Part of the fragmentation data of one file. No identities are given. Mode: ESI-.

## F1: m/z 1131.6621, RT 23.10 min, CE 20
528.3092  100 / 303.2330  20 / 529.3125  13 / 588.3303  7

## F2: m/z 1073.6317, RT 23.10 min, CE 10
554.3007  100 / 504.3086  20 / 555.3044  16 / 529.3121  3 / 505.3120  3 / 528.3084  2

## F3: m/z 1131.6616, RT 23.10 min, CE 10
588.3295  100 / 528.3085  16 / 589.3330  13 / 564.3296  2 / 612.3292  2

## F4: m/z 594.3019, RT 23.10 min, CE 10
112.9854  100 / 594.2989  5

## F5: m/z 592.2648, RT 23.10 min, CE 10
592.2644  100 / 524.2770  68 / 525.2804  11

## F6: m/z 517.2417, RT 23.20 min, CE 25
449.2540  100 / 450.2574  21 / 517.2413  14 / 291.2327  5 / 279.2327  2

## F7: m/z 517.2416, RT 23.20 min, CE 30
449.2539  100 / 450.2574  22 / 291.2328  4 / 279.2327  3 / 517.2410  3 / 75.0089  3 / 321.2434  3 / 113.0244  3

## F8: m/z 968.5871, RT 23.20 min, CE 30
449.2543  100 / 450.2578  11 / 75.0089  5 / 113.0245  4 / 85.0296  2 / 112.9853  2

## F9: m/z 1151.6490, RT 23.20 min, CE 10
112.9846  100 / 632.3144  11 / 564.3292  5

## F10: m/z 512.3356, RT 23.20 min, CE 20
452.3141  100 / 453.3175  20 / 451.3022  5 / 512.3356  3

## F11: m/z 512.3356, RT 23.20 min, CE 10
512.3349  100 / 452.3140  92 / 453.3173  16 / 451.3017  4

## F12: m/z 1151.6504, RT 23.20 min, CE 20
112.9853  100 / 504.3091  9 / 89.0240  3

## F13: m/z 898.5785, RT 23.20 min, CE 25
112.9849  100 / 279.2322  4 / 116.9277  3 / 89.0236  2

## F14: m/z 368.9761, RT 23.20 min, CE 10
368.9759  100 / 168.9888  7 / 218.9856  3

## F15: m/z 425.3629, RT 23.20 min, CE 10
425.3624  100 / 425.2901  15 / 425.2546  3 / 424.2784  1 / 424.3134  1

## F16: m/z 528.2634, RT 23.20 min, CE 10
528.2630  100 / 303.2325  1

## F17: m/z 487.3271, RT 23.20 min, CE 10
487.3306  100 / 279.2323  16 / 224.0688  7 / 280.2358  6 / 168.0420  1 / 112.9847  1 / 229.0536  1

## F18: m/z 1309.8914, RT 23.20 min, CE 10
552.3300  100 / 802.5592  21 / 492.3091  17 / 553.3334  15 / 803.5617  6 / 742.5358  3 / 493.3128  2

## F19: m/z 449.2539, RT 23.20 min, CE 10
449.2536  100

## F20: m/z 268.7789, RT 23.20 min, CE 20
268.7787  100 / 126.9049  19 / 189.0556  3 / 118.9924  3 / 225.1857  3 / 89.0243  1 / 200.8807  1 / 224.2095  1 / 59.0137  1 / 189.0919  1 / 79.9570  1 / 225.1492  1

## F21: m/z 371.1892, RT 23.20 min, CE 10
371.1890  100 / 371.2788  1 / 370.1772  1

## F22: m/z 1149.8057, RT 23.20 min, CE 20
449.2540  100 / 450.2575  14 / 369.1743  3

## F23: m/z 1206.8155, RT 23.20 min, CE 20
449.2538  100 / 450.2575  15

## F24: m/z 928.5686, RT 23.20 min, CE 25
409.2356  100 / 152.9955  85 / 78.9588  9 / 410.2390  9 / 449.2541  8 / 171.0061  4 / 450.2581  2

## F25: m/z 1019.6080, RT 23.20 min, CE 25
303.2332  100 / 500.2779  58 / 449.2544  45 / 279.2333  34 / 476.2783  27 / 450.2581  22 / 196.0382  15 / 304.2362  12 / 501.2803  8 / 214.0491  5 / 280.2371  4 / 499.3732  3

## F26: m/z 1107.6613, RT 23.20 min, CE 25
504.3090  100 / 528.3090  92 / 303.2327  53 / 279.2328  53 / 321.2069  18 / 323.1630  16 / 529.3127  15 / 78.9586  13 / 505.3128  13 / 321.1473  11 / 224.0688  8 / 304.2363  7 / 96.9690  7 / 323.2226  7 / 152.9950  5 / 369.1746  5 / 242.0790  5 / 504.2662  4 / 280.2364  4 / 309.2075  4 / 297.2067  4 / 449.2535  4

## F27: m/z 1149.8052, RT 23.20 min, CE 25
449.2541  100 / 450.2575  13 / 369.1739  4 / 290.0879  3

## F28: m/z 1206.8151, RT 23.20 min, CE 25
449.2540  100 / 450.2573  15

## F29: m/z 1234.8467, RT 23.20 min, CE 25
449.2539  100 / 450.2575  17 / 279.2327  3

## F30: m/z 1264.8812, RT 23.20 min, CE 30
279.2327  100 / 685.5278  90 / 168.0429  54 / 280.2362  23 / 686.5317  21 / 504.3096  21 / 327.2330  15 / 78.9588  13 / 449.2543  10 / 224.0691  8 / 283.2428  7 / 450.2575  6 / 303.2333  5 / 505.3113  5 / 436.2819  4 / 122.9848  4 / 152.9954  4 / 242.0797  2

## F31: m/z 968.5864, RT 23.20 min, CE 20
449.2544  100 / 450.2579  12

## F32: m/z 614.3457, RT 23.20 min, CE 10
554.3241  100 / 614.3444  95 / 555.3273  19 / 329.2481  3

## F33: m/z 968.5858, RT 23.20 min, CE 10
449.2539  100 / 450.2573  11 / 968.5843  9 / 112.9854  4

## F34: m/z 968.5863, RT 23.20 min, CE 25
449.2545  100 / 450.2580  12

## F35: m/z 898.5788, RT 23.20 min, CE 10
112.9845  100

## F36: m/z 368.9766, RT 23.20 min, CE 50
118.9927  100 / 96.9604  85 / 168.9894  32 / 78.9592  4 / 98.9559  3 / 68.9959  3 / 307.2640  2 / 218.9859  2 / 79.9574  2

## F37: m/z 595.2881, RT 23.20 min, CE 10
595.2875  100 / 595.4925  12 / 594.4804  1

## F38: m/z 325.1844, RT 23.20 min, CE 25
325.1841  100 / 281.2121  1

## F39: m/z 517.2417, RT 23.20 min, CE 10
517.2411  100 / 449.2541  5 / 450.2573  1

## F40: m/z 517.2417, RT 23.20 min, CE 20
449.2538  100 / 517.2412  65 / 450.2573  21 / 291.2326  5

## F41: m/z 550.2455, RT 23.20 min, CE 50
96.9607  100 / 550.2452  11 / 118.9426  9 / 74.0254  4 / 78.9597  3 / 430.2964  2

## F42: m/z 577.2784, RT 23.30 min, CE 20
277.1444  100 / 429.2619  34 / 577.2778  12 / 278.1480  12 / 430.2655  7 / 233.1548  2 / 134.0374  2 / 281.2465  2

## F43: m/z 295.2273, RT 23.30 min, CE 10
295.2272  100

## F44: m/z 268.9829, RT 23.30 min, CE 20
268.9828  100 / 118.9927  39 / 246.9812  2 / 126.9051  1 / 119.9959  1

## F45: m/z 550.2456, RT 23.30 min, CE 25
550.2450  100 / 171.1030  3 / 96.9605  1 / 490.3296  1 / 112.9858  1 / 278.9149  1 / 152.9959  1

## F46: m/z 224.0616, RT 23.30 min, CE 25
224.0616  100 / 96.9602  57

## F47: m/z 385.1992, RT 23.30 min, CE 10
385.1990  100 / 317.2117  27 / 339.1931  12 / 270.1233  6 / 318.2148  4 / 299.2014  1 / 340.1975  1 / 347.1989  1 / 349.1969  1

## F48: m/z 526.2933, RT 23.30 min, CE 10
526.2928  100 / 329.2482  2

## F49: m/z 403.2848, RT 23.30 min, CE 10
403.2845  100 / 403.2510  2

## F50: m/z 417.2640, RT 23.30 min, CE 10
417.2636  100 / 250.9750  1

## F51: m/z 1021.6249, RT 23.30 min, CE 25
329.2485  100 / 526.2930  64 / 330.2520  12 / 196.0381  11 / 527.2963  10 / 285.2588  8 / 255.2330  6 / 214.0487  4 / 452.2779  3

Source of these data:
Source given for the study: Homo sapiens
Data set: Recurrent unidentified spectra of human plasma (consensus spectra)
